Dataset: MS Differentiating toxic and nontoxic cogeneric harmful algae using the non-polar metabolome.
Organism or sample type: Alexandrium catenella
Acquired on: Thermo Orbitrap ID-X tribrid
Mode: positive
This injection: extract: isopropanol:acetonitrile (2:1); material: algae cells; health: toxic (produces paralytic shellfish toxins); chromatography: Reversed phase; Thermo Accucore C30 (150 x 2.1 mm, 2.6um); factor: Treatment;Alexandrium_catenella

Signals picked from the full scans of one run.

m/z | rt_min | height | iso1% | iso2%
657.468 | 5.67 | 8.1e5 | 34 | -
567.498 | 5.67 | 4.4e5 | 37 | -
549.488 | 5.68 | 2.6e6 | 36 | 7
1048.000 | 5.68 | 1.5e6 | 73 | 27
1151.016 | 5.68 | 1.4e6 | 82 | 35
1069.982 | 5.68 | 1.2e6 | 73 | 29
527.570 | 5.68 | 7.4e5 | - | -
612.556 | 5.68 | 6.3e5 | 35 | -
605.454 | 5.68 | 5.5e5 | 45 | -
339.289 | 5.68 | 5.1e5 | 25 | -
285.242 | 5.68 | 4.9e5 | - | -
1019.717 | 5.68 | 4.8e5 | 38 | -
962.011 | 5.69 | 2.2e6 | 69 | 23
1042.792 | 5.69 | 1.4e6 | 63 | 27
871.786 | 5.69 | 1.1e6 | - | -
1134.854 | 5.69 | 1.1e6 | 76 | 32
503.491 | 5.70 | 1.1e6 | - | -
1070.823 | 5.70 | 4.2e5 | 67 | -
507.525 | 5.71 | 3.5e6 | 37 | 5
1064.707 | 5.71 | 1.6e6 | 70 | 22
594.630 | 5.71 | 1.6e6 | 46 | 13
608.645 | 5.71 | 1.1e6 | - | -
715.527 | 5.71 | 9.2e5 | 52 | -
554.598 | 5.71 | 8.1e5 | 36 | -
525.547 | 5.71 | 7.0e5 | 42 | -
1049.116 | 5.71 | 4.3e5 | 64 | 30
994.713 | 5.71 | 4.2e5 | - | -
1058.802 | 5.72 | 8.6e5 | 59 | 29
609.649 | 5.72 | 6.8e5 | 15 | -
1114.849 | 5.72 | 6.0e5 | 54 | 36
1139.810 | 5.72 | 5.4e5 | 81 | 40
1162.885 | 5.72 | 4.5e5 | 81 | 32
738.603 | 5.72 | 3.9e5 | 49 | -
660.556 | 5.73 | 1.9e6 | 44 | -
1420.050 | 5.73 | 1.5e6 | 90 | 55
988.724 | 5.73 | 6.8e5 | 67 | 27
1073.821 | 5.73 | 5.1e5 | 28 | -
665.512 | 5.73 | 5.0e5 | 45 | 14
665.533 | 5.73 | 4.0e5 | 40 | -
634.541 | 5.73 | 3.8e5 | 57 | -
849.517 | 5.74 | 1.6e6 | 72 | 21
1507.155 | 5.74 | 5.1e5 | 95 | 58
788.625 | 5.74 | 1.4e6 | 50 | 12
1072.817 | 5.74 | 4.0e5 | - | -
936.622 | 5.75 | 4.8e5 | 76 | 20
982.771 | 5.76 | 5.9e5 | 55 | 14
920.698 | 5.76 | 4.2e5 | 54 | -
938.541 | 5.77 | 3.4e6 | - | -
961.530 | 5.77 | 3.4e6 | 73 | 20
924.729 | 5.77 | 3.0e6 | 60 | 19
1878.089 | 5.77 | 1.8e6 | 135 | -
910.523 | 5.77 | 4.0e5 | 35 | -
686.572 | 5.78 | 1.9e6 | 47 | 11
766.577 | 5.78 | 1.8e6 | 58 | 20
1029.518 | 5.78 | 4.9e5 | 57 | 25
912.693 | 5.78 | 4.5e5 | 53 | 14
814.641 | 5.79 | 1.8e6 | 43 | 14
1018.713 | 5.79 | 6.2e5 | - | -
900.672 | 5.79 | 4.7e5 | 60 | -
691.527 | 5.79 | 4.1e5 | 41 | -
771.533 | 5.79 | 4.0e5 | 51 | 23
1038.739 | 5.80 | 3.8e6 | 73 | 26
1122.833 | 5.80 | 3.1e6 | 78 | 32
1066.771 | 5.80 | 2.2e6 | 70 | 27
1108.818 | 5.81 | 4.2e6 | 82 | 33
1043.695 | 5.81 | 9.6e5 | 82 | 28
978.776 | 5.83 | 4.7e5 | 59 | -
826.598 | 5.86 | 5.4e5 | 62 | -
610.541 | 5.87 | 1.8e6 | 34 | 7
615.496 | 5.87 | 1.0e6 | 43 | 11
984.606 | 5.87 | 9.0e5 | 63 | 20
507.525 | 5.88 | 6.9e5 | 36 | 6
594.630 | 5.88 | 6.0e5 | 49 | 8
608.645 | 5.88 | 4.4e5 | 46 | -
974.539 | 5.89 | 4.1e5 | 63 | 22
734.593 | 5.90 | 4.1e5 | 46 | -
648.713 | 5.93 | 4.6e5 | 46 | 15
636.556 | 5.94 | 7.3e5 | 47 | 10
437.345 | 5.96 | 3.8e5 | 18 | -
958.771 | 5.98 | 8.4e5 | 65 | 22
888.693 | 5.98 | 4.5e5 | 52 | 14
916.724 | 5.99 | 3.8e5 | 65 | 19
972.786 | 6.00 | 5.6e5 | 61 | 21
917.579 | 6.02 | 6.1e5 | 59 | 24
1070.823 | 6.03 | 4.1e5 | 70 | 23
1084.838 | 6.06 | 1.8e6 | 74 | 31
943.663 | 6.08 | 2.2e6 | 55 | 20
965.719 | 6.08 | 5.5e5 | 72 | 15
982.771 | 6.08 | 4.3e5 | 70 | 23
938.708 | 6.09 | 4.1e6 | 60 | 19
966.739 | 6.09 | 2.7e6 | 66 | 23
892.666 | 6.09 | 7.3e5 | - | -
568.566 | 6.14 | 6.1e5 | 37 | 6
897.622 | 6.14 | 4.8e5 | 53 | -
893.670 | 6.16 | 4.7e5 | - | -
923.637 | 6.17 | 9.8e5 | 65 | 19
918.682 | 6.18 | 1.9e6 | 59 | 16
946.713 | 6.18 | 1.1e6 | 65 | 25
852.614 | 6.18 | 6.7e5 | 58 | 18
1268.949 | 6.18 | 4.4e5 | 80 | 37
766.577 | 6.18 | 3.9e5 | 61 | 13
1404.913 | 6.19 | 3.0e6 | 94 | 39
652.672 | 6.19 | 2.6e6 | 46 | 10
1409.869 | 6.19 | 4.4e5 | 80 | 43
1068.700 | 6.20 | 4.1e6 | 90 | 34
565.567 | 6.20 | 3.6e6 | 39 | 9
666.687 | 6.20 | 2.7e6 | 44 | 11
966.572 | 6.20 | 1.5e6 | - | -
989.561 | 6.20 | 1.1e6 | 80 | 24
610.625 | 6.20 | 8.6e5 | 57 | 12
907.522 | 6.20 | 7.3e5 | 64 | 24
1432.832 | 6.20 | 4.4e5 | 82 | 37
876.671 | 6.20 | 4.2e5 | - | -
636.556 | 6.21 | 5.2e5 | 40 | -
980.755 | 6.21 | 5.2e5 | 66 | -
952.724 | 6.22 | 6.1e5 | 59 | 21
957.679 | 6.22 | 4.9e5 | 67 | 20
1046.744 | 6.23 | 4.2e5 | - | -
837.516 | 6.25 | 6.6e5 | 55 | 11
978.739 | 6.25 | 5.3e5 | 65 | -
1066.722 | 6.26 | 1.8e6 | 75 | 17
983.694 | 6.26 | 4.8e5 | 66 | 29
1006.770 | 6.26 | 4.7e5 | 60 | -
1047.748 | 6.27 | 4.3e5 | 32 | -
881.627 | 6.27 | 3.9e5 | - | -
793.578 | 6.29 | 7.8e5 | 100 | -
554.551 | 6.29 | 5.7e5 | 43 | -
1060.817 | 6.29 | 4.8e5 | 54 | -
906.680 | 6.29 | 4.0e5 | 68 | 21
907.642 | 6.31 | 6.3e5 | 53 | -
815.591 | 6.31 | 4.1e5 | 103 | -
959.494 | 6.32 | 9.9e5 | 72 | 40
925.488 | 6.32 | 6.2e5 | 81 | 36
928.703 | 6.32 | 5.5e5 | - | -
686.572 | 6.33 | 3.7e6 | 41 | 9
943.499 | 6.33 | 1.7e6 | 66 | 41
691.527 | 6.33 | 1.0e6 | 46 | 11
1110.854 | 6.33 | 6.2e5 | 58 | 24
874.656 | 6.33 | 4.3e5 | 63 | -
774.625 | 6.33 | 4.2e5 | - | -
948.729 | 6.33 | 3.9e5 | 73 | 24
908.755 | 6.34 | 3.6e6 | 63 | 18
922.771 | 6.34 | 2.3e6 | 58 | 22
838.677 | 6.34 | 2.0e6 | 62 | 14
866.708 | 6.34 | 1.4e6 | 58 | 17
843.632 | 6.34 | 9.5e5 | 57 | 18
940.722 | 6.34 | 5.2e5 | 83 | -
984.786 | 6.34 | 4.8e5 | 66 | 24
1571.053 | 6.34 | 8.6e5 | 86 | 51
970.749 | 6.34 | 4.7e5 | 73 | -
905.627 | 6.34 | 4.6e5 | 73 | -
900.671 | 6.35 | 8.9e5 | 60 | -
907.643 | 6.35 | 5.7e5 | - | -
900.729 | 6.35 | 5.6e5 | 57 | 20
1025.821 | 6.35 | 4.9e5 | 30 | -
1008.786 | 6.36 | 2.5e6 | 69 | 29
938.708 | 6.36 | 1.8e6 | 64 | -
1022.802 | 6.36 | 1.6e6 | 66 | 24
480.514 | 6.36 | 1.5e6 | 32 | 6
943.664 | 6.36 | 7.3e5 | 64 | -
1096.839 | 6.36 | 3.9e5 | 85 | 30
567.619 | 6.37 | 4.8e5 | 44 | -
1034.802 | 6.38 | 3.0e6 | 63 | 31
964.724 | 6.38 | 2.2e6 | 66 | 9
992.755 | 6.38 | 1.1e6 | 58 | 17
969.679 | 6.38 | 7.4e5 | 62 | -
1048.818 | 6.39 | 1.7e6 | 80 | 28
976.760 | 6.39 | 4.8e5 | 61 | -
883.585 | 6.40 | 2.4e6 | 64 | 20
948.708 | 6.40 | 1.1e6 | 70 | 29
905.641 | 6.40 | 4.6e5 | 44 | -
906.661 | 6.41 | 3.4e6 | 70 | 20
962.723 | 6.41 | 7.8e5 | 59 | -
866.630 | 6.41 | 5.1e5 | 35 | -
842.687 | 6.41 | 4.2e5 | 63 | -
1054.684 | 6.42 | 1.8e6 | 81 | 30
1070.823 | 6.42 | 1.6e6 | 76 | 24
1068.700 | 6.42 | 1.4e6 | 87 | 26
868.703 | 6.42 | 5.5e5 | 46 | -
970.580 | 6.42 | 5.2e5 | 27 | -
989.561 | 6.42 | 4.7e5 | 70 | 20
1092.738 | 6.42 | 4.3e5 | 59 | -
966.572 | 6.43 | 1.1e6 | - | -
506.530 | 6.43 | 4.9e5 | 49 | -
1335.849 | 6.43 | 3.8e5 | 76 | 38
948.786 | 6.44 | 7.8e5 | - | -
832.241 | 6.45 | 3.8e6 | 68 | 46
883.664 | 6.45 | 1.3e6 | 59 | 14
1162.886 | 6.45 | 9.0e5 | 68 | 33
857.648 | 6.45 | 7.1e5 | 54 | 15
852.693 | 6.45 | 6.9e5 | 52 | 17
854.630 | 6.45 | 4.7e5 | 79 | 30
1160.003 | 6.46 | 1.6e6 | 73 | 32
878.708 | 6.46 | 1.2e6 | 59 | 30
859.252 | 6.46 | 1.0e6 | 64 | 40
906.739 | 6.46 | 7.4e5 | 61 | -
904.703 | 6.46 | 7.0e5 | - | -
960.786 | 6.46 | 5.5e5 | 78 | -
591.496 | 6.46 | 2.7e6 | 37 | 6
925.653 | 6.46 | 4.5e5 | 61 | -
